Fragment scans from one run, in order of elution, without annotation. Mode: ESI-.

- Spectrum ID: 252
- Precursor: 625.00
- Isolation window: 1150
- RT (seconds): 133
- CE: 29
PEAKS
1. {87.01, 45.3}
2. {96.96, 33.0}
3. {97.04, 26.5}
4. {115.92, 15.8}
5. {116.93, 70.9}
6. {127.05, 25.3}
7. {128.04, 80.9}
8. {130.09, 23.0}
9. {136.95, 19.3}
10. {143.05, 100.0}
11. {143.07, 23.9}
12. {145.06, 20.6}
13. {145.10, 23.0}
14. {159.89, 47.5}
15. {177.90, 19.5}
16. {178.94, 20.3}
17. {179.05, 31.7}
18. {196.91, 34.8}
19. {210.09, 29.8}
20. {214.92, 29.2}
21. {218.90, 16.1}
22. {274.89, 27.9}

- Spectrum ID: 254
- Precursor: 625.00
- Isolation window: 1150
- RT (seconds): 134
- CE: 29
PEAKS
1. {79.96, 28.0}
2. {87.01, 76.2}
3. {96.96, 75.8}
4. {97.07, 51.8}
5. {99.93, 27.8}
6. {115.92, 31.3}
7. {116.93, 100.0}
8. {127.05, 47.1}
9. {128.03, 96.5}
10. {130.09, 48.0}
11. {136.95, 30.4}
12. {143.05, 80.2}
13. {143.07, 45.5}
14. {145.05, 33.1}
15. {145.09, 38.9}
16. {154.95, 31.6}
17. {154.96, 33.0}
18. {159.89, 78.5}
19. {177.90, 29.9}
20. {178.98, 36.3}
21. {196.91, 57.8}
22. {210.09, 35.4}
23. {214.92, 48.2}
24. {218.90, 30.5}
25. {274.89, 56.0}

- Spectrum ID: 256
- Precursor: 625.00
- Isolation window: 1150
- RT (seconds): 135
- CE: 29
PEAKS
1. {79.96, 32.7}
2. {85.03, 16.1}
3. {87.01, 46.0}
4. {93.03, 38.8}
5. {96.98, 28.8}
6. {97.07, 26.5}
7. {99.93, 18.6}
8. {113.06, 20.7}
9. {116.93, 44.3}
10. {127.05, 18.1}
11. {128.04, 34.0}
12. {130.09, 24.1}
13. {136.95, 19.0}
14. {143.05, 20.0}
15. {143.07, 27.1}
16. {145.05, 21.9}
17. {155.11, 100.0}
18. {159.89, 47.7}
19. {177.90, 19.8}
20. {178.91, 21.9}
21. {195.04, 33.7}
22. {196.91, 40.6}
23. {214.93, 28.0}
24. {218.90, 18.3}
25. {274.89, 32.6}
26. {353.05, 30.1}

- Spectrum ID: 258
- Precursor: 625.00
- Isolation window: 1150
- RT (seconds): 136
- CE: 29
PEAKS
1. {79.96, 66.5}
2. {87.01, 87.4}
3. {93.03, 35.8}
4. {96.98, 49.7}
5. {97.07, 38.5}
6. {99.92, 33.1}
7. {116.93, 76.2}
8. {127.05, 42.9}
9. {128.04, 100.0}
10. {130.09, 40.1}
11. {136.95, 30.5}
12. {143.05, 96.2}
13. {143.07, 42.6}
14. {145.05, 36.5}
15. {155.11, 90.1}
16. {159.89, 83.9}
17. {177.90, 31.2}
18. {178.90, 40.7}
19. {178.98, 31.8}
20. {186.12, 37.1}
21. {196.91, 60.1}
22. {210.09, 41.8}
23. {214.93, 44.6}
24. {272.09, 29.2}
25. {274.89, 58.2}
26. {599.35, 29.4}
27. {985.50, 29.2}

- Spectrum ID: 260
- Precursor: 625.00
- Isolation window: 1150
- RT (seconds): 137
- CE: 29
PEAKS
1. {79.96, 39.5}
2. {87.01, 76.9}
3. {96.96, 51.9}
4. {97.04, 47.4}
5. {99.93, 40.9}
6. {116.93, 82.0}
7. {127.05, 35.4}
8. {128.04, 78.5}
9. {130.09, 36.2}
10. {136.95, 33.4}
11. {143.05, 64.6}
12. {143.07, 45.5}
13. {145.06, 30.3}
14. {159.89, 100.0}
15. {177.90, 42.8}
16. {178.90, 40.9}
17. {186.12, 31.5}
18. {196.91, 62.5}
19. {198.09, 30.5}
20. {210.09, 30.0}
21. {214.92, 42.0}
22. {218.90, 29.1}
23. {274.89, 74.8}
24. {599.35, 38.0}
25. {773.41, 47.2}
26. {773.42, 52.1}
27. {1074.54, 41.7}

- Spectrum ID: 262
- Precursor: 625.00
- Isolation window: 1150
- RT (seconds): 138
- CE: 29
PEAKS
1. {79.96, 63.4}
2. {87.01, 55.2}
3. {96.98, 30.7}
4. {97.07, 28.2}
5. {99.93, 22.4}
6. {113.06, 17.5}
7. {115.92, 18.5}
8. {116.93, 69.5}
9. {128.04, 41.8}
10. {130.09, 20.6}
11. {136.95, 22.3}
12. {143.04, 19.0}
13. {143.07, 32.8}
14. {145.05, 19.9}
15. {154.95, 22.5}
16. {154.95, 21.5}
17. {154.96, 21.5}
18. {159.89, 77.2}
19. {177.90, 35.8}
20. {178.91, 26.6}
21. {196.01, 100.0}
22. {196.91, 45.7}
23. {214.92, 32.0}
24. {218.89, 18.9}
25. {274.89, 42.0}

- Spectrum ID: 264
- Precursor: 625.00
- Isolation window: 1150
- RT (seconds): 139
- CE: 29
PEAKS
1. {79.96, 47.8}
2. {87.01, 82.8}
3. {96.97, 41.3}
4. {97.06, 41.5}
5. {99.93, 33.2}
6. {113.06, 27.7}
7. {115.92, 32.3}
8. {116.93, 94.6}
9. {128.04, 35.1}
10. {130.09, 29.5}
11. {136.95, 33.9}
12. {143.05, 30.9}
13. {143.07, 56.4}
14. {154.95, 33.2}
15. {154.96, 32.7}
16. {159.89, 100.0}
17. {177.90, 50.1}
18. {178.91, 40.8}
19. {196.01, 54.8}
20. {196.91, 64.5}
21. {214.92, 48.5}
22. {274.89, 56.9}
23. {274.89, 60.2}
24. {493.20, 30.4}
25. {1090.02, 28.6}
26. {1163.51, 34.5}
27. {1163.53, 32.4}

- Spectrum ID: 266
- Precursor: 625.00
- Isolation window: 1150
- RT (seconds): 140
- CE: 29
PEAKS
1. {79.96, 26.4}
2. {87.01, 69.6}
3. {96.98, 42.4}
4. {97.07, 33.6}
5. {99.04, 24.3}
6. {99.93, 39.2}
7. {115.92, 27.5}
8. {116.93, 100.0}
9. {128.04, 34.4}
10. {130.09, 34.3}
11. {136.95, 31.2}
12. {143.07, 61.0}
13. {145.05, 22.3}
14. {145.08, 29.9}
15. {154.95, 27.5}
16. {154.96, 27.0}
17. {159.89, 96.6}
18. {177.90, 47.9}
19. {178.91, 41.4}
20. {196.92, 76.1}
21. {214.92, 43.0}
22. {218.90, 25.8}
23. {274.89, 59.1}
24. {274.90, 54.4}

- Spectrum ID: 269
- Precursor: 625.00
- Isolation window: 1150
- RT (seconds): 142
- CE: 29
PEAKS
1. {87.01, 51.8}
2. {96.96, 36.4}
3. {97.05, 31.3}
4. {99.93, 24.1}
5. {113.06, 21.0}
6. {116.93, 57.6}
7. {125.10, 24.6}
8. {128.04, 100.0}
9. {130.09, 30.2}
10. {136.95, 20.5}
11. {143.05, 83.7}
12. {143.07, 31.8}
13. {145.05, 21.2}
14. {154.96, 20.2}
15. {159.89, 69.7}
16. {160.01, 23.6}
17. {177.90, 32.6}
18. {178.93, 26.9}
19. {179.05, 36.3}
20. {187.10, 29.7}
21. {196.91, 45.2}
22. {210.09, 50.4}
23. {214.93, 27.0}
24. {254.08, 24.9}
25. {272.09, 22.9}
26. {274.89, 32.7}

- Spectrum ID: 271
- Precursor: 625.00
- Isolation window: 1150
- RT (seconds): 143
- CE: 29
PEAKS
1. {87.01, 51.9}
2. {96.99, 30.1}
3. {97.06, 29.6}
4. {99.93, 23.3}
5. {116.93, 61.5}
6. {128.04, 100.0}
7. {130.09, 28.5}
8. {143.05, 83.6}
9. {143.07, 30.1}
10. {159.89, 66.6}
11. {177.90, 32.0}
12. {179.05, 39.1}
13. {192.02, 56.5}
14. {196.92, 40.3}
15. {207.05, 28.6}
16. {210.09, 55.4}
17. {214.93, 28.7}
18. {239.07, 42.7}
19. {240.07, 26.0}
20. {254.08, 29.0}
21. {272.09, 28.8}
22. {274.89, 34.5}
23. {274.90, 30.8}
24. {297.11, 36.8}
25. {821.39, 25.2}
26. {821.40, 26.5}

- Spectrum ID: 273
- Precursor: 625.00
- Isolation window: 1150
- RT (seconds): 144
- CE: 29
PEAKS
1. {87.01, 59.4}
2. {96.96, 36.7}
3. {97.04, 40.5}
4. {99.93, 26.4}
5. {116.93, 73.0}
6. {117.02, 38.9}
7. {128.04, 54.6}
8. {130.09, 28.4}
9. {136.95, 27.1}
10. {143.05, 48.1}
11. {143.07, 44.5}
12. {159.89, 98.4}
13. {177.90, 44.3}
14. {178.91, 30.0}
15. {192.02, 100.0}
16. {196.91, 64.4}
17. {207.05, 44.7}
18. {214.93, 36.8}
19. {239.07, 70.5}
20. {274.89, 51.3}
21. {297.12, 52.5}
22. {821.39, 41.0}

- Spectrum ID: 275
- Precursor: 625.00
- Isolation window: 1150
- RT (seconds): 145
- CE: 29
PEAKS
1. {87.01, 68.2}
2. {96.96, 49.3}
3. {97.05, 35.0}
4. {99.04, 22.6}
5. {99.93, 33.6}
6. {115.92, 29.4}
7. {116.93, 84.4}
8. {120.05, 31.6}
9. {128.04, 33.5}
10. {130.09, 36.2}
11. {136.95, 35.1}
12. {143.05, 27.5}
13. {143.07, 46.8}
14. {154.95, 28.6}
15. {154.96, 32.7}
16. {159.89, 100.0}
17. {160.89, 24.2}
18. {177.90, 46.0}
19. {178.90, 43.4}
20. {196.91, 71.3}
21. {214.93, 57.1}
22. {218.90, 28.5}
23. {274.89, 60.9}

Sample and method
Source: Mus musculus
Mass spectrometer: Waters Xevo-G2-XS
Preparation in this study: Sorted 5x10^5 macrophages extracted with methanol, dried, reconstituted in water; UPLC BEH C18, ammonium hydroxide water/acetonitrile gradient; Xevo G2-XS QTof, negative mode; Progenesis QI.
Sample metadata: material: macrophages; method: reversed phase C18, negative mode, Xevo G2-XS; biological repeat: 1; cell type: Thymic macropahge; chromatography: Reversed phase; Acquity BEH C8 (100 x 2.1mm, 1.7um)
Study: Multiomics Analyses Reveal the Central Role of Pentose Phosphate Pathway in Resident Thymic Macrophages to Cope with Efferocytosis-Associated Stress
